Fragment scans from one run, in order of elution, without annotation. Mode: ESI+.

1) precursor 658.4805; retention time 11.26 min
99.0795   0.28
108.0861   0.26
115.0760   0.17
117.0919   0.65
157.1046   0.32
175.1322   0.55
186.1256   0.25
215.1474   0.22
233.1763   0.30
313.1945   0.18
331.2087   0.24
351.2265   0.44
371.2421   0.26
380.2471   0.46
380.7516   0.27
389.2502   0.68
409.2663   0.66
409.7697   0.23
429.2835   0.20
438.2893   0.81
438.7907   0.36
447.2942   1.00
448.2954   0.16
467.3093   0.49
467.8163   0.28
487.3269   0.17
496.3311   0.55
496.8326   0.28
505.3333   0.55
525.3500   0.37
525.8543   0.21
554.3812   0.21
563.3816   0.56
564.3898   0.17
583.3961   0.20
621.4213   0.37

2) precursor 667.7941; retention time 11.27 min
99.0812   0.02
117.0910   0.05
157.1040   0.02
174.0726   0.03
175.1336   0.04
203.0917   0.03
232.1137   0.02
233.1756   0.02
249.0622   0.02
261.1342   0.02
313.2005   0.03
331.2125   0.02
351.2257   0.03
371.2401   0.03
380.2473   0.04
380.7488   0.02
389.2526   0.07
409.2671   0.05
409.7686   0.03
438.2877   0.07
438.7908   0.03
447.2934   0.09
448.2951   0.02
467.3110   0.07
467.8129   0.03
496.3330   0.05
505.3367   0.09
506.3408   0.02
525.3511   0.02
554.3712   0.02
563.3773   0.07
564.3844   0.02
583.3943   0.02
621.4187   0.08
622.4274   0.03
667.7929   1.00

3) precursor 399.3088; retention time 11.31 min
115.9636   0.15
116.9729   0.05
117.9610   0.05
133.9735   0.07
147.1163   0.07
191.1406   0.05
230.0596   0.04
247.9292   0.05
248.0707   0.07
264.1017   0.06
324.6518   0.09
347.1387   0.04
352.6788   0.27
353.1820   0.10
353.6788   0.13
354.1809   0.04
399.3096   1.00

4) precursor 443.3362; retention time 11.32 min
147.1171   0.06
179.0681   0.07
189.1613   0.06
246.0930   0.04
248.0725   0.06
250.0690   0.05
259.0313   0.04
264.1009   0.09
266.0962   0.05
271.1122   0.04
315.0960   0.05
324.6500   0.12
326.1484   0.04
333.1113   0.06
344.6642   0.07
352.6813   1.00
353.1826   0.48
353.6783   0.55
354.1801   0.23
354.6782   0.11
355.1848   0.06
355.6802   0.04
389.1709   0.10
403.1976   0.05
443.3356   0.70

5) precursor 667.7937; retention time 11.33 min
99.0807   0.02
117.0917   0.05
174.0716   0.04
175.1330   0.03
186.1233   0.03
203.0930   0.03
232.1147   0.03
233.1731   0.02
307.1077   0.02
313.1971   0.02
322.2025   0.02
331.2089   0.02
351.2273   0.03
371.2422   0.03
380.2490   0.04
380.7520   0.02
389.2511   0.06
409.2678   0.05
438.2900   0.07
438.7918   0.04
447.2959   0.08
448.2973   0.03
467.3121   0.06
467.8134   0.03
496.3327   0.05
496.8358   0.02
497.3388   0.02
505.3344   0.07
506.3370   0.02
525.3511   0.02
554.3718   0.02
563.3776   0.07
564.3784   0.02
621.4238   0.07
622.4225   0.02
667.7943   1.00

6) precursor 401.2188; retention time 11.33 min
115.9630   0.24
116.9716   0.08
117.9596   0.11
133.9742   0.10
147.1183   0.17
153.9795   0.06
191.1459   0.09
208.0418   0.06
248.0700   0.06
250.0662   0.05
264.1038   0.20
265.1079   0.06
266.0952   0.08
271.1052   0.06
344.6712   0.09
345.6624   0.05
352.6794   0.46
353.1852   0.18
353.6788   0.13
354.1777   0.16
399.3091   1.00

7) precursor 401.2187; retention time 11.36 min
115.9639   0.21
116.9750   0.09
117.9596   0.11
133.9743   0.09
147.1174   0.07
149.9866   0.06
191.1458   0.07
248.0666   0.06
264.1135   0.05
352.6797   0.28
353.1898   0.09
353.6766   0.05
393.9658   0.04
399.3102   1.00

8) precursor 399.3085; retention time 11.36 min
115.9645   0.10
116.9716   0.04
117.9591   0.04
118.9675   0.06
147.1160   0.06
149.9903   0.04
248.0717   0.06
264.1013   0.07
352.6823   0.11
353.1826   0.05
399.3105   1.00

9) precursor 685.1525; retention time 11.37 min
87.0462   0.42
99.0803   0.34
115.0762   0.42
117.0925   0.53
157.1225   0.45
175.1322   0.45
186.1240   0.57
203.0943   0.26
232.1138   0.27
233.1779   0.41
261.1366   0.29
291.2168   0.24
313.1989   0.45
322.2044   0.27
331.2131   0.37
380.2476   0.24
389.2544   0.42
409.2703   0.84
438.2859   0.67
438.7971   0.62
445.2775   0.38
447.2941   1.00
467.3127   0.67
467.8145   0.33
495.8270   0.32
496.8333   0.29
503.3277   0.40
505.3340   0.70
525.3556   0.40
561.3518   0.26
563.3773   0.48
619.4030   0.26
620.4092   0.30
621.4270   0.70
622.4139   0.26
679.4608   0.81

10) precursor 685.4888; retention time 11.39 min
115.0769   0.34
117.0918   0.58
157.1036   0.26
157.1243   0.32
174.0721   0.42
175.1325   0.36
186.1259   0.38
203.0939   0.28
233.1757   0.25
249.0635   0.24
291.1609   0.23
313.2005   0.26
331.2087   0.39
371.2399   0.37
380.2516   0.39
389.2526   0.59
408.2644   0.23
409.2667   1.00
409.7720   0.30
438.2902   0.78
438.7928   0.32
447.2914   0.68
467.3147   0.65
467.8146   0.38
487.3284   0.27
496.3343   0.48
496.8335   0.39
505.3392   0.67
525.8501   0.32
563.3803   0.77
564.3973   0.32
583.3997   0.23
612.9045   0.24
621.4210   0.82
679.4620   0.79
680.4661   0.23

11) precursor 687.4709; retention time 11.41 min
99.0801   0.06
115.0758   0.04
117.0913   0.11
174.0716   0.04
175.1325   0.07
186.1244   0.06
209.0292   0.05
232.1133   0.07
249.0622   0.05
313.2008   0.04
331.2120   0.05
351.2267   0.07
371.2425   0.06
380.2480   0.13
380.7489   0.04
381.2505   0.04
389.2534   0.11
409.2693   0.08
409.7727   0.05
438.2902   0.12
438.7814   0.04
447.2917   0.11
467.3055   0.12
496.3310   0.07
496.8293   0.05
503.3274   0.04
505.3342   0.10
525.3526   0.07
554.3735   0.06
563.3792   0.10
564.3815   0.04
621.4262   0.13
622.4199   0.06
679.4577   0.12
680.4625   0.05
687.4748   1.00

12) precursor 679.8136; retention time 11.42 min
99.0811   0.09
108.0868   0.09
117.0899   0.15
157.1215   0.13
175.1341   0.17
233.1735   0.14
313.1979   0.10
337.1059   0.62
338.1144   0.13
342.2166   0.07
351.2257   0.08
365.1373   1.00
366.1409   0.23
371.2412   0.10
380.2484   0.17
389.2501   0.23
408.2587   0.09
409.2683   0.14
409.7695   0.07
437.2794   0.09
438.2889   0.26
438.7881   0.11
445.2750   0.07
447.2947   0.23
467.3115   0.23
495.3361   0.07
496.3387   0.11
503.3175   0.08
505.3388   0.21
525.3481   0.18
563.3764   0.12
564.3880   0.07
621.4199   0.15
676.7898   0.16
677.1149   0.20
677.4537   0.15

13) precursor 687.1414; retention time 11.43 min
99.0806   0.03
117.0914   0.06
157.1026   0.02
157.1222   0.03
174.0719   0.04
175.1326   0.05
186.1251   0.02
203.0948   0.04
204.0898   0.02
232.1130   0.03
233.1754   0.03
313.2014   0.04
331.2140   0.03
351.2221   0.03
380.2516   0.04
380.7527   0.03
387.2383   0.02
389.2515   0.11
409.2723   0.07
409.7754   0.02
438.2916   0.09
438.7887   0.03
447.2946   0.10
467.3109   0.05
467.8113   0.04
496.3324   0.07
496.8337   0.03
505.3363   0.09
525.3561   0.05
554.3725   0.03
563.3793   0.07
621.4205   0.09
622.4270   0.04
679.4604   0.10
680.4673   0.04
687.1410   1.00

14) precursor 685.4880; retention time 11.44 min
108.0879   0.22
117.0932   0.50
157.1019   0.30
157.1229   0.21
174.0705   0.22
175.1325   0.49
186.1246   0.41
203.0925   0.31
233.1796   0.21
273.1900   0.20
331.2116   0.36
351.2280   0.33
371.2399   0.27
380.2481   0.52
389.2524   0.73
408.2644   0.23
409.2699   0.68
409.7703   0.31
429.2838   0.22
438.2905   0.50
438.7885   0.27
447.2952   0.97
448.3041   0.28
467.3110   0.80
467.8139   0.45
496.3298   0.46
496.8352   0.36
505.3370   0.80
506.3395   0.25
525.3533   0.32
525.8547   0.33
563.3796   0.54
621.4221   0.72
622.4241   0.33
679.4650   1.00
680.4700   0.29

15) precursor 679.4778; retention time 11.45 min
99.0803   0.09
108.0860   0.08
117.0916   0.19
157.1234   0.12
175.1345   0.15
186.1231   0.16
233.1764   0.10
313.2004   0.07
337.1042   0.38
351.2293   0.07
365.1368   1.00
366.1418   0.20
371.2414   0.08
379.2374   0.08
380.2455   0.19
389.2532   0.13
409.2654   0.16
409.7693   0.15
438.2881   0.21
438.7960   0.08
447.2944   0.30
448.2952   0.09
467.3130   0.19
467.8094   0.07
496.3296   0.15
496.8335   0.07
505.3351   0.25
524.3446   0.07
525.3558   0.10
525.8558   0.07
554.3693   0.07
563.3770   0.17
621.4187   0.15
676.7929   0.07
677.1327   0.11
677.4580   0.13

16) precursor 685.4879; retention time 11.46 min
99.0821   0.26
115.0745   0.22
117.0907   0.64
157.1063   0.26
157.1194   0.28
175.1330   0.31
186.1237   0.20
203.0924   0.21
215.1457   0.20
232.1129   0.20
233.1721   0.38
313.1993   0.35
331.2107   0.28
351.2257   0.32
371.2440   0.37
380.2469   0.43
380.7523   0.18
389.2505   0.67
409.2690   0.69
409.7711   0.41
437.2830   0.18
438.2910   0.69
438.7939   0.33
447.2935   1.00
467.3107   0.48
467.8133   0.56
496.3298   0.53
496.8340   0.28
505.3360   0.73
525.3521   0.49
554.3762   0.25
563.3759   0.74
621.4203   0.86
622.4196   0.18
679.4608   0.75
680.4713   0.22

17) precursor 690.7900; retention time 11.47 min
174.0712   0.05
203.0943   0.05
209.0307   0.02
232.1147   0.03
247.0458   0.04
249.0620   0.03
261.1335   0.02
290.1554   0.02
307.1051   0.02
365.1442   0.03
367.1483   0.02
423.1850   0.03
447.2927   0.03
481.2325   0.03
505.3357   0.04
539.2853   0.02
563.3771   0.03
621.4238   0.05
679.4644   0.05
686.8090   0.07
687.1409   0.82
687.4744   1.00
687.8089   0.52
688.1418   0.20
688.4798   0.07
688.8162   0.02

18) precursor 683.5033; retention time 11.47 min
99.0815   0.22
117.0909   1.00
157.1023   0.21
157.1230   0.26
175.1325   0.45
186.1244   0.48
233.1763   0.24
313.2010   0.28
331.2079   0.21
351.2224   0.20
365.1345   0.23
366.1403   0.29
380.2460   0.54
380.7521   0.26
389.2531   0.69
409.2692   0.60
409.7717   0.34
438.2915   0.73
438.7917   0.47
439.2974   0.20
447.2943   0.87
467.3112   0.54
467.8131   0.36
496.3318   0.68
496.8350   0.48
505.3354   0.70
506.3408   0.20
525.3496   0.39
525.8525   0.41
554.3759   0.23
554.8787   0.21
563.3738   0.58
621.4202   0.57
622.4259   0.21
679.4617   0.91
680.4696   0.28

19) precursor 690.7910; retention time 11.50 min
117.0910   0.04
174.0741   0.04
175.0700   0.02
203.0924   0.03
204.0886   0.02
209.0322   0.02
232.1156   0.04
247.0465   0.02
249.0625   0.03
261.1339   0.04
307.1028   0.03
365.1461   0.03
389.2509   0.03
423.1945   0.02
447.2953   0.02
481.2390   0.03
505.3408   0.03
563.3800   0.04
597.3129   0.04
621.4205   0.02
622.4233   0.02
679.4589   0.04
680.4713   0.02
686.8076   0.09
687.1405   0.85
687.4745   1.00
687.8085   0.55
688.1415   0.22
688.4810   0.06
688.8260   0.03

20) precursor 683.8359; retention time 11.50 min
117.0913   0.68
157.1060   0.21
157.1213   0.24
175.1333   0.46
186.1238   0.33
215.1469   0.27
233.1752   0.52
313.2008   0.34
331.2145   0.33
351.2277   0.26
371.2417   0.30
380.2472   0.52
380.7472   0.28
389.2524   0.80
409.2669   0.64
409.7714   0.36
429.2847   0.26
438.2887   0.76
438.7891   0.45
439.2951   0.21
447.2939   1.00
448.2962   0.32
467.3093   0.80
467.8171   0.37
496.3310   0.57
496.8325   0.52
505.3366   0.94
525.3531   0.47
554.3757   0.30
563.3774   0.70
564.3828   0.27
583.3942   0.23
583.8953   0.25
621.4193   0.79
679.4611   1.00
680.4668   0.31

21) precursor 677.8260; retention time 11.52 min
115.0737   0.11
117.0902   0.19
157.1225   0.15
175.1325   0.34
186.1230   0.22
233.1758   0.16
244.1668   0.09
313.1987   0.21
337.1054   0.41
342.2193   0.13
351.2237   0.13
351.7260   0.08
365.1372   1.00
366.1413   0.26
371.2445   0.20
380.2446   0.29
389.2523   0.48
409.2702   0.41
409.7691   0.14
438.2903   0.39
438.7946   0.14
447.2932   0.49
448.2982   0.12
467.3102   0.50
467.8153   0.21
496.3302   0.29
496.8382   0.16
505.3367   0.28
506.3381   0.09
525.3542   0.25
525.8558   0.16
554.3714   0.16
563.3800   0.21
583.3989   0.13
621.4175   0.24
622.4265   0.09

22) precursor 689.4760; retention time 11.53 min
249.0598   0.02
505.3342   0.02
621.4160   0.02
679.4636   0.03
686.8059   0.77
687.1407   1.00
687.4746   0.62
687.8088   0.29

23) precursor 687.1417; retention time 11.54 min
117.0918   0.04
157.1230   0.02
175.1324   0.04
186.1253   0.02
232.1142   0.02
233.1754   0.02
249.0637   0.02
313.1986   0.02
331.2099   0.03
351.2249   0.03
371.2401   0.03
380.2461   0.06
380.7492   0.02
389.2534   0.07
409.2673   0.06
409.7710   0.03
438.2898   0.07
438.7937   0.04
447.2929   0.07
448.2963   0.02
467.3123   0.06
467.8112   0.04
496.3293   0.05
496.8320   0.02
505.3368   0.07
506.3380   0.03
525.3520   0.03
525.8573   0.02
554.3743   0.02
563.3776   0.06
564.3833   0.02
621.4182   0.07
622.4235   0.02
679.4606   0.08
680.4653   0.03
687.1411   1.00

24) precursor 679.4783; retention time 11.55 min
99.0806   0.17
108.0865   0.13
115.0756   0.19
117.0916   0.46
157.1049   0.24
175.1341   0.43
186.1229   0.15
233.1739   0.21
244.1673   0.15
313.1990   0.19
322.2068   0.12
331.2126   0.15
337.1057   0.44
342.2219   0.13
351.2246   0.19
365.1357   1.00
366.1386   0.30
380.2457   0.39
389.2504   0.47
409.2679   0.48
409.7704   0.22
438.2892   0.55
438.7951   0.36
447.2945   0.54
448.2952   0.15
467.3103   0.38
467.8131   0.27
496.3322   0.31
496.8332   0.17
505.3354   0.47
525.3492   0.25
554.3782   0.14
554.8829   0.17
563.3792   0.31
564.3837   0.14
621.4202   0.32

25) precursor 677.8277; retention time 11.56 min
99.0804   0.12
115.0757   0.17
117.0909   0.43
157.1051   0.25
157.1217   0.28
175.1339   0.18
186.1236   0.15
233.1760   0.21
273.1886   0.18
313.1998   0.14
337.1054   0.69
338.1060   0.14
351.2245   0.17
365.1353   1.00
366.1401   0.26
371.2407   0.20
380.2466   0.35
380.7492   0.16
389.2512   0.35
409.2691   0.49
409.7681   0.23
438.2921   0.44
438.7939   0.24
447.2925   0.49
467.3137   0.42
467.8151   0.13
496.3331   0.41
496.8324   0.17
505.3323   0.35
506.3397   0.15
525.3517   0.31
525.8512   0.19
554.3751   0.17
554.8765   0.13
563.3744   0.24
621.4114   0.25

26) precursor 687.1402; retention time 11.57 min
99.0801   0.02
117.0908   0.05
157.1061   0.02
157.1196   0.02
175.1335   0.04
186.1232   0.02
233.1749   0.02
313.1978   0.03
331.2084   0.02
351.2272   0.02
371.2419   0.02
380.2472   0.05
380.7482   0.02
389.2516   0.06
409.2690   0.06
409.7714   0.02
438.2898   0.07
438.7906   0.03
447.2917   0.08
448.2960   0.01
467.3110   0.06
467.8130   0.03
496.3331   0.04
496.8333   0.02
505.3366   0.07
506.3396   0.02
525.3512   0.03
525.8563   0.03
554.3778   0.04
563.3759   0.06
564.3809   0.02
621.4200   0.07
622.4241   0.03
679.4629   0.07
680.4658   0.02
687.1409   1.00

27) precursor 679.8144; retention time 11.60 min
99.0810   0.11
108.0864   0.13
115.0764   0.10
117.0914   0.39
175.1337   0.29
186.1244   0.17
233.1765   0.18
313.1993   0.25
331.2156   0.11
337.1055   0.49
338.1117   0.14
351.2278   0.14
365.1363   1.00
366.1421   0.23
371.2427   0.18
380.2458   0.28
380.7486   0.12
389.2525   0.32
390.2511   0.11
409.2694   0.43
409.7715   0.17
429.2853   0.10
438.2912   0.42
438.7971   0.18
447.2947   0.43
467.3096   0.29
467.8176   0.16
496.3330   0.24
496.8348   0.12
497.3414   0.10
505.3375   0.39
525.3495   0.16
525.8531   0.13
554.3696   0.23
563.3799   0.34
621.4202   0.28

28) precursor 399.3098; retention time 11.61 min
115.9641   0.12
116.9722   0.03
117.9572   0.05
123.1183   0.03
395.9750   0.04
399.3077   1.00

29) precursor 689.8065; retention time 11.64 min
505.3394   0.02
621.4199   0.02
679.4618   0.03
686.8048   0.89
687.1398   1.00
687.4736   0.74
687.8085   0.33
688.1417   0.10

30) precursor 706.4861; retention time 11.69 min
99.0812   0.05
115.0765   0.04
117.0909   0.05
157.1036   0.04
175.1322   0.05
186.1228   0.03
203.0934   0.03
249.0623   0.03
311.1825   0.04
313.2014   0.05
342.2267   0.04
351.2192   0.03
357.2044   0.03
365.1367   0.50
366.1372   0.05
380.2519   0.03
380.7486   0.05
389.2477   0.07
408.2652   0.03
409.2701   0.11
438.2857   0.06
438.7975   0.04
445.2691   0.03
447.2956   0.08
467.3149   0.09
495.3271   0.03
496.8380   0.04
505.3314   0.09
506.3426   0.03
525.3561   0.06
545.3710   0.03
561.3580   0.03
563.3756   0.09
621.4213   0.07
679.4584   0.08
706.4881   1.00

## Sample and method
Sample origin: Homo sapiens
Acquired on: maXis
Preparation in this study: Samples extracted with ethanol; C18 reversed-phase UPLC on a Bruker maXis Impact QTOF, positive polarity LC-MS/MS.
Study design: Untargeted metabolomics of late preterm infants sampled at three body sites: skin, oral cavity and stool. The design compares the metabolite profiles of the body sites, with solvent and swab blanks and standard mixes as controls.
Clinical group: healthy late preterm infant
Material: feces
Method: C18 RP-UPLC maXis Impact positive mode
Accession: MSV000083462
